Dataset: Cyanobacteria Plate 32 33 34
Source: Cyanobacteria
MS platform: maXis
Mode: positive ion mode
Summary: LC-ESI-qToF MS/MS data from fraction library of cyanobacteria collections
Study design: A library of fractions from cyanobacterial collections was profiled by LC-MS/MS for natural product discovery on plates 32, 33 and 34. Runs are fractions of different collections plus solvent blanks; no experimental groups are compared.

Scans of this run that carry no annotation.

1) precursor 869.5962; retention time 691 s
869.5959 100% | 867.0997 13% | 867.5945 10% | 866.8387 10% | 767.5115 10% | 584.8900 10% | 389.2547 9% | 621.4169 9% | 680.4713 9% | 665.4454 9% | 143.1072 9% | 469.3160 8% | 709.4668 8% | 867.3565 8% | 564.3735 8% | 157.0994 8% | 607.3926 8% | 117.0929 8%

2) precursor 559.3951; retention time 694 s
559.3982 100% | 558.4854 7%

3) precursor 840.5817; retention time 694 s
307.2623 100% | 838.6394 79% | 837.5479 26% | 781.5332 25% | 308.2660 22% | 447.2905 22% | 651.4188 21% | 277.2141 17% | 838.5474 17% | 175.1338 16% | 549.3577 16% | 607.4053 16% | 535.3427 16% | 838.8854 16% | 840.5797 15% | 173.1180 15% | 219.1567 15% | 665.4462 15%

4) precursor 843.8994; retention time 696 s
841.5797 100% | 843.9022 73% | 117.0898 43% | 842.2417 43% | 841.2547 39% | 841.0629 33% | 830.3071 29% | 607.4014 29% | 157.0998 29% | 375.2331 28% | 505.3325 27% | 563.3609 27% | 549.3586 25% | 491.3145 23% | 839.6370 22% | 266.1741 22% | 709.4680 21% | 723.4860 21%

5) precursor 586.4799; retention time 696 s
586.4795 100% | 334.1974 5% | 335.2035 4% | 584.4274 4%

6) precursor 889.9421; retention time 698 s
887.5667 100% | 709.4689 25% | 511.3388 24% | 607.4049 23% | 115.0750 22% | 173.1169 19% | 889.9456 18% | 883.5958 17% | 433.2786 17% | 885.5435 17% | 535.3426 16% | 886.5469 16% | 563.3722 16% | 665.4464 16% | 117.0915 16% | 505.3332 16% | 651.4271 15% | 161.1157 15%

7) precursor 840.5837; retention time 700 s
307.2625 100% | 563.3688 94% | 117.0918 93% | 447.2921 93% | 838.5768 83% | 781.5291 73% | 433.2760 72% | 607.4025 67% | 723.4882 66% | 665.4431 58% | 161.1161 58% | 549.3606 55% | 775.5314 54% | 838.6343 49% | 491.3230 48% | 233.1724 48% | 277.2116 46% | 838.0515 46%

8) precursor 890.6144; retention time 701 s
887.5666 100% | 888.5728 59% | 890.6158 42% | 115.0737 32% | 710.4828 29% | 665.4442 28% | 173.1174 27% | 607.4055 25% | 491.3198 24% | 175.1345 21% | 389.2518 21% | 886.5481 21% | 453.2967 21% | 208.1370 20% | 883.6048 20% | 781.5274 20% | 593.3879 19% | 233.1746 19%

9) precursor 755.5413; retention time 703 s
755.5440 100% | 723.4879 8% | 390.2611 7% | 491.3183 7% | 173.1190 6% | 175.1336 6% | 679.4602 6% | 244.1608 6% | 273.1855 6% | 549.3641 6% | 375.2315 5% | 179.1228 5% | 564.3778 5% | 489.3175 5% | 506.3341 5% | 550.3675 5% | 665.4393 4% | 678.4497 4%

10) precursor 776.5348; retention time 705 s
776.5356 100% | 774.8541 24% | 255.2283 21% | 665.4485 20% | 497.3042 17% | 554.8743 17% | 490.8192 16% | 679.4543 15% | 389.2496 15% | 215.1364 15% | 175.1340 15% | 656.9388 14% | 563.3726 13% | 433.2726 13% | 442.9266 13% | 545.3399 13% | 607.3981 13% | 161.1185 13%

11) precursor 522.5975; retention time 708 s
522.5969 100% | 131.1625 5%

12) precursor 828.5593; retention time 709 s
828.5617 100% | 723.4830 25% | 826.5687 25% | 607.4038 23% | 175.1353 21% | 826.9103 20% | 117.0902 18% | 665.4460 17% | 563.3797 17% | 389.2495 17% | 115.0751 17% | 505.3336 16% | 491.3192 14% | 295.2640 14% | 826.6360 14% | 549.3639 13% | 157.1025 13% | 97.0685 13%

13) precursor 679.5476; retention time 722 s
679.5491 100% | 677.5748 6% | 621.3943 6% | 447.2875 6% | 677.4313 5%

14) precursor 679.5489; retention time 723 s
679.5490 100% | 219.1586 8% | 605.3982 6% | 637.4107 6% | 677.4319 5% | 549.3498 4% | 621.4128 4% | 676.5250 4%

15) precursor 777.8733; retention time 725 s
117.0901 100% | 777.8758 87% | 772.5330 70% | 679.4651 70% | 621.4207 69% | 505.3315 65% | 389.2547 63% | 233.1758 62% | 607.3969 58% | 99.0806 56% | 563.3690 55% | 317.2102 52% | 447.2991 52% | 611.3990 51% | 772.2032 49% | 157.1026 49% | 775.5394 48% | 666.4479 43%

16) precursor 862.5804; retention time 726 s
862.5813 100% | 860.6005 21% | 117.0904 19% | 860.9292 18% | 723.4905 14% | 665.4473 14% | 607.4023 13% | 433.2760 13% | 767.5137 12% | 679.4572 12% | 283.2654 11% | 147.1043 11% | 709.4747 11% | 563.3750 10% | 651.4329 10% | 389.2509 10% | 549.3605 9% | 477.3082 9%

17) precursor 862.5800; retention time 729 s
862.5843 100% | 860.9359 41% | 549.3625 26% | 860.5910 24% | 621.4180 19% | 709.4780 19% | 491.3188 19% | 563.3765 17% | 651.4267 16% | 535.3432 15% | 505.3374 14% | 666.4489 14% | 679.4581 14% | 607.4077 13% | 175.1343 12% | 389.2521 12% | 859.6081 12% | 317.1907 11%

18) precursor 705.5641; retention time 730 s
705.5645 100% | 607.4058 3% | 703.5577 3% | 563.3751 2% | 155.0804 2% | 491.3169 2% | 549.3660 2% | 173.0822 2% | 175.1334 2% | 205.1071 1% | 505.3294 1% | 598.3929 1% | 172.0968 1% | 446.2775 1% | 506.3591 1% | 702.5429 1%

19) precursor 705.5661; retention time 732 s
705.5665 100% | 155.0703 1% | 99.0476 1% | 665.4467 1% | 215.1397 1% | 533.3474 1% | 549.3655 1% | 117.0922 1% | 700.1283 1% | 703.4432 1% | 703.5499 1%

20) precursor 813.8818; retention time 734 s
813.8843 100% | 505.3324 19% | 812.2308 19% | 811.9030 18% | 665.4433 16% | 283.2602 13% | 433.2787 13% | 737.4995 12% | 723.4857 12% | 117.0933 11% | 781.5277 11% | 115.0742 11% | 491.3192 11% | 375.2283 10% | 621.4183 10% | 651.4277 9% | 175.1341 9% | 563.3795 9%

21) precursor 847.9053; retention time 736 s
845.6116 100% | 847.9094 33% | 846.2535 11% | 665.4418 10% | 781.5164 9% | 845.0707 8% | 844.6042 7% | 115.0757 7% | 844.8170 7% | 175.1355 6% | 117.0912 6% | 845.8167 6% | 489.3260 6% | 705.5703 6% | 433.2846 6% | 549.3589 6% | 678.4547 6% | 723.4822 5%

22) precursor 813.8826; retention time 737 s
813.8815 100% | 812.2299 24% | 505.3270 17% | 811.9022 16% | 651.4233 15% | 175.1349 14% | 782.5245 13% | 621.4230 13% | 665.4361 13% | 563.3755 13% | 781.5288 12% | 491.3236 12% | 117.0903 12% | 737.4905 11% | 795.5413 10% | 723.4920 10% | 549.3609 10% | 535.3512 10%

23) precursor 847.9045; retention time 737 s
845.6115 100% | 847.9108 38% | 846.2520 17% | 607.4032 9% | 175.1332 8% | 781.5294 7% | 117.0930 7% | 621.4235 6% | 845.9144 6% | 549.3564 6% | 433.2814 6% | 709.4776 5% | 157.1214 5% | 219.1634 5% | 665.4446 5% | 208.1328 5% | 723.4880 5% | 563.3768 5%

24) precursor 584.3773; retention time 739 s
584.3774 100% | 581.6400 7% | 581.4344 5% | 519.4831 5%

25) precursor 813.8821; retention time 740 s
813.8879 100% | 812.2410 16% | 117.0922 14% | 621.4128 13% | 607.4026 12% | 563.3790 12% | 447.2912 11% | 505.3323 11% | 665.4431 9% | 806.5560 9% | 781.5291 8% | 811.8873 8% | 737.5014 8% | 313.1970 7% | 491.3192 7% | 173.1155 6% | 389.2554 6% | 723.4911 6%

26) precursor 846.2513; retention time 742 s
844.5905 100% | 846.2559 100% | 175.1348 94% | 665.4421 94% | 709.4698 91% | 723.4893 86% | 607.4031 85% | 842.8988 79% | 825.5582 73% | 505.3347 68% | 157.1028 67% | 651.4380 65% | 233.1726 63% | 621.4208 63% | 843.5258 61% | 438.7816 61% | 840.9069 61% | 161.1179 59%

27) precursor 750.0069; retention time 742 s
309.2785 100% | 310.2827 21% | 747.7429 9% | 117.0914 7% | 651.4351 6% | 233.1840 5% | 311.2844 5% | 599.3827 5% | 747.5151 5% | 679.4489 5% | 161.1135 5% | 410.2508 5% | 549.3564 5% | 535.3383 5% | 563.3734 5% | 670.4454 5% | 745.8466 4% | 562.3630 4%

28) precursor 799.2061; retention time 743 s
799.2073 100% | 309.2756 42% | 796.6274 38% | 797.5587 28% | 797.6224 28% | 781.5327 17% | 767.5106 17% | 621.4129 16% | 797.2311 16% | 437.2965 15% | 497.3214 15% | 157.1047 14% | 637.4141 14% | 448.3025 14% | 555.3611 14% | 175.1306 13% | 215.1492 13% | 310.2784 13%

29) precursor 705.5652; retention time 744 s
705.5649 100% | 665.4437 10% | 330.8831 5% | 490.8269 4% | 375.2401 4% | 389.2522 4% | 117.0909 4% | 175.1317 4% | 533.8474 3% | 505.3271 3% | 703.5721 3% | 607.3804 3% | 273.1853 3% | 491.3152 3% | 621.4150 3% | 563.3742 3% | 407.2711 3% | 481.8050 3%

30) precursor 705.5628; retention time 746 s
705.5638 100% | 607.4004 6% | 259.1704 5% | 511.3333 5% | 447.2912 5% | 703.9753 5% | 505.3211 5% | 175.1340 5% | 389.2570 5% | 504.8236 4% | 459.3018 4% | 680.4646 4% | 634.9219 4% | 481.3029 4% | 703.5377 4% | 309.2783 4% | 262.8437 4% | 651.4262 4%

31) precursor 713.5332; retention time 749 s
713.5339 100% | 310.2855 2% | 593.3892 1% | 533.3464 1% | 491.3181 1% | 665.4463 1% | 505.3360 1% | 230.1429 1% | 433.2801 1% | 421.9524 1% | 621.4139 1% | 547.3503 1% | 309.2795 1% | 417.2632 1% | 627.9160 1% | 504.3243 1% | 431.2677 1% | 535.3406 1%

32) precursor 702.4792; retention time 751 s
155.0717 100% | 699.5085 88% | 533.8484 81% | 699.7294 72% | 607.4055 68% | 173.0793 68% | 453.2984 66% | 175.1381 64% | 156.0696 59% | 491.3246 58% | 205.1141 54% | 697.4753 54% | 518.3557 51% | 700.2106 51% | 550.3572 49% | 702.4893 49% | 378.2410 47% | 241.1431 46%
